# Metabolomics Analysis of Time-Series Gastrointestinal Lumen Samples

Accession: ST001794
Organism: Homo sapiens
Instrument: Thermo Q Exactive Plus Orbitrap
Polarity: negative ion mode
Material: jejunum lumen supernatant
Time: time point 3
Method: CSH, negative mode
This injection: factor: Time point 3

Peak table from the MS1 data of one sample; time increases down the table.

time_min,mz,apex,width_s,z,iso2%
5.85,211.0660,9.8e4,7,-,-
5.85,227.2006,1.3e5,3,-,-
5.86,212.0993,1.9e5,8,-,-
5.86,292.9449,1.1e5,4,-,-
5.87,906.6331,1.3e5,2,-,-
5.88,118.0282,1.8e5,7,-,-
5.88,213.0192,1.6e5,12,-,-
5.88,387.0251,1.1e5,3,-,-
5.88,213.0145,7.4e4,2,-,-
5.89,135.0342,2.6e5,17,-,-
5.89,211.2256,2.7e5,4,-,-
5.89,146.0232,9.1e4,11,-,-
5.90,220.0189,1.5e5,3,-,-
5.90,297.9965,1.4e5,3,-,-
5.90,269.2479,9.8e4,4,-,-
5.90,576.4923,9.4e4,3,-,-
5.90,595.5406,1.1e5,3,-,-
5.91,395.3880,7.0e5,4,1,-
5.91,574.4954,4.9e5,3,1,-
5.91,598.5403,1.7e5,3,-,-
5.91,577.4128,9.6e4,5,-,-
5.91,316.9831,8.7e4,13,-,-
5.92,571.4956,2.6e5,4,1,-
5.92,268.9004,9.8e4,4,-,-
5.92,334.1054,9.6e4,6,-,-
5.93,373.0092,2.2e5,6,-,-
5.93,226.0536,1.0e5,6,-,-
5.94,370.8674,1.0e5,5,-,-
5.95,396.9294,1.3e5,3,-,-
5.97,157.0854,1.0e5,10,-,-
5.98,344.9781,1.1e5,19,-,-
5.99,336.9086,1.1e5,4,-,-
5.99,213.0154,8.5e4,5,-,-
6.00,711.5042,1.7e5,4,-,-
6.00,605.4776,1.2e5,2,-,-
6.00,269.0874,1.2e5,4,-,-
6.00,256.2352,1.8e5,6,-,-
6.00,393.2940,1.7e5,7,-,-
6.01,449.3109,4.9e5,6,1,-
6.01,298.1289,2.2e5,6,-,-
6.01,316.1029,2.0e5,3,-,-
6.01,146.6239,1.6e5,4,-,-
6.01,359.1513,1.3e5,2,-,-
6.01,146.6271,7.4e4,3,-,-
6.01,213.1346,1.6e5,7,-,-
6.01,299.0049,1.5e5,4,-,-
6.01,379.2671,1.4e5,2,-,-
6.02,710.5020,3.1e5,5,-,-
6.02,344.1342,2.7e5,5,-,-
6.02,197.0473,2.0e5,6,-,-
6.02,152.6349,1.9e5,3,-,-
6.02,281.2476,1.9e5,59,-,-
6.02,209.0033,1.7e5,3,-,-
6.02,394.2614,1.3e5,5,-,-
6.02,115.9191,1.3e5,2,-,-
6.02,634.5512,1.3e5,2,-,-
6.02,383.1736,1.3e5,3,-,-
6.02,152.6385,1.0e5,3,-,-
6.02,587.4711,8.3e4,2,-,-
6.02,284.9895,7.6e4,3,-,-
6.02,692.5423,7.2e4,3,-,-
6.03,433.3337,4.2e5,6,1,-
6.03,293.1748,3.7e5,5,-,-
6.03,378.2747,3.6e5,11,-,-
6.03,419.3184,2.3e5,8,-,-
6.03,171.1013,1.3e5,3,-,-
6.03,593.5243,2.8e5,4,1,-
6.03,393.2831,2.1e5,4,-,-
6.03,284.2666,1.5e5,4,-,-
6.04,465.4660,2.6e5,11,-,-
6.04,148.1116,1.9e5,6,-,-
6.04,624.5188,1.8e5,3,-,-
6.04,213.0212,1.7e5,7,-,-
6.04,577.4131,1.6e5,5,-,-
6.04,304.2123,1.6e5,5,-,-
6.05,212.1265,7.1e5,3,-,-
6.05,212.0482,2.0e5,10,-,-
6.05,135.0342,2.6e5,7,-,-
6.06,236.9703,1.1e5,8,-,-
6.06,269.2478,1.1e5,2,-,-
6.07,230.0479,1.9e5,4,-,-
6.07,439.2820,1.3e5,2,-,-
6.08,137.0259,1.2e5,5,-,-
6.08,358.9449,1.2e5,5,-,-
6.08,370.8672,9.4e4,4,-,-
6.10,213.1312,1.4e5,5,-,-
6.11,141.0126,1.3e5,6,-,-
6.11,211.0660,1.0e5,10,-,-
6.11,344.9292,1.3e5,7,-,-
6.11,300.9112,9.7e4,3,-,-
6.12,501.4296,3.0e5,3,1,-
6.12,292.8904,1.8e5,6,-,-
6.12,215.0809,1.1e5,2,-,-
6.13,213.0889,1.8e5,8,-,-
6.14,817.6422,2.0e5,5,-,-
6.14,142.0395,9.9e4,2,-,-
6.14,215.0808,7.4e4,1,-,-
6.15,135.0343,2.2e5,5,-,-
6.15,414.8859,1.1e5,5,-,-
6.15,214.0117,8.6e4,6,-,-
6.16,213.0185,1.3e5,2,-,-
6.18,254.9600,2.3e5,13,-,-
6.18,483.3264,1.7e5,3,-,-
6.18,146.9644,9.8e4,2,-,-
6.18,213.1356,1.6e5,12,-,-
6.19,336.9632,1.0e5,4,-,-
6.21,276.9419,9.2e4,2,-,-
6.23,212.0549,4.2e5,21,-,-
6.23,212.0959,3.4e5,7,-,-
6.23,135.0342,2.6e5,5,-,-
6.23,418.9116,1.2e5,2,-,-
6.24,211.2261,2.6e5,4,-,-
6.24,501.4298,1.2e5,2,-,-
6.24,156.9796,1.1e5,2,-,-
6.25,139.0055,5.2e5,11,-,-
6.25,171.1376,1.5e5,9,-,-
6.25,213.0227,1.3e5,4,-,-
6.25,121.0279,1.3e5,2,-,-
6.25,212.1350,3.2e5,3,-,-
6.25,116.0238,1.0e5,4,-,-
6.27,156.9957,9.3e4,8,-,-
6.27,374.8934,9.2e4,18,-,-
6.27,215.0807,7.3e4,4,-,-
6.28,210.9304,3.8e5,38,-,-
6.28,262.0200,2.2e5,14,-,-
6.28,368.2457,5.0e5,7,-,-
6.28,445.2200,3.8e5,8,1,46
6.28,482.3318,2.8e5,5,-,-
6.28,311.1676,2.5e5,13,-,-
6.28,394.2613,2.1e5,4,-,-
6.28,325.1832,2.0e5,6,-,-
6.28,220.0189,1.9e5,5,-,-
6.28,156.9418,1.9e5,14,-,-
6.28,310.9010,1.8e5,3,-,-
6.28,721.5466,1.7e5,4,-,-
6.28,116.9269,1.5e5,8,-,-
6.28,115.9191,1.5e5,3,-,-
6.28,344.1343,1.5e5,7,-,-
6.28,287.9934,1.2e5,4,-,-
6.28,334.1054,1.2e5,5,-,-
6.28,268.9002,9.5e4,8,-,-
6.29,786.5251,1.5e5,2,-,-
6.29,800.5408,5.2e5,4,-,-
6.29,212.9264,4.0e5,1,-,-
6.29,211.2259,3.4e5,2,-,-
6.29,143.1062,3.1e5,36,-,-
6.29,419.3186,2.4e5,5,-,-
6.29,173.9560,2.4e5,15,-,-
6.29,469.2642,2.2e5,8,-,-
6.29,232.9780,1.7e5,6,-,-
6.29,137.0260,1.7e5,3,-,-
6.30,208.9335,6.4e5,37,-,-
6.30,720.5438,5.5e5,4,-,-
6.30,210.0584,2.4e5,44,-,-
6.30,449.3108,2.3e5,6,1,-
6.30,230.0478,1.7e5,6,-,-
6.31,331.2661,3.5e5,7,-,-
6.31,176.9479,2.8e5,22,-,-
6.31,297.9965,1.7e5,16,-,-
6.31,882.5428,1.3e5,3,-,-
6.31,577.4128,1.1e5,10,-,-
6.31,481.3288,5.7e5,6,-,-
6.31,801.5445,2.6e5,4,-,-
6.31,439.2821,2.5e5,5,-,-
6.31,492.3605,2.0e5,4,-,-
6.31,483.3263,2.0e5,4,-,-
6.31,233.9229,1.5e5,9,-,-
6.31,868.5285,1.4e5,4,-,-
6.31,445.3526,1.3e5,2,-,-
6.31,299.9934,1.1e5,6,-,-
6.31,292.9448,1.0e5,7,-,-
6.31,215.0805,7.2e4,2,-,-
6.33,508.3477,1.5e5,3,-,-
6.33,288.9077,2.3e5,19,-,-
6.33,370.2425,1.4e5,4,-,-
6.33,300.9111,1.1e5,2,-,-
6.34,286.9109,3.9e5,44,-,-
6.34,507.3726,1.6e5,3,-,-
6.34,297.1521,9.9e4,8,-,-
6.35,234.9197,2.5e5,31,-,-
6.35,603.5122,1.3e5,4,-,-
6.35,264.0155,9.8e4,9,-,-
6.35,196.0237,1.7e5,5,-,-
6.36,624.5557,3.5e5,5,-,-
6.37,135.0341,2.6e5,15,-,-
6.37,545.5375,2.1e5,4,-,-
6.37,627.5305,2.0e5,4,-,-
6.37,213.0890,1.6e5,2,-,-
6.37,610.5397,1.2e5,3,-,-
6.37,215.0808,1.1e5,3,-,-
6.37,227.2006,9.9e4,8,-,-
6.38,214.0118,9.0e4,18,-,-
6.39,548.5501,1.2e5,3,-,-
6.39,628.5456,1.4e5,3,-,-
6.39,625.5588,1.2e5,4,-,-
6.39,642.5310,1.1e5,3,-,-
6.40,212.0480,1.7e5,10,-,-
6.40,276.9906,1.4e5,9,-,-
6.40,211.0659,9.8e4,5,-,-
6.41,211.2272,1.6e5,3,-,-
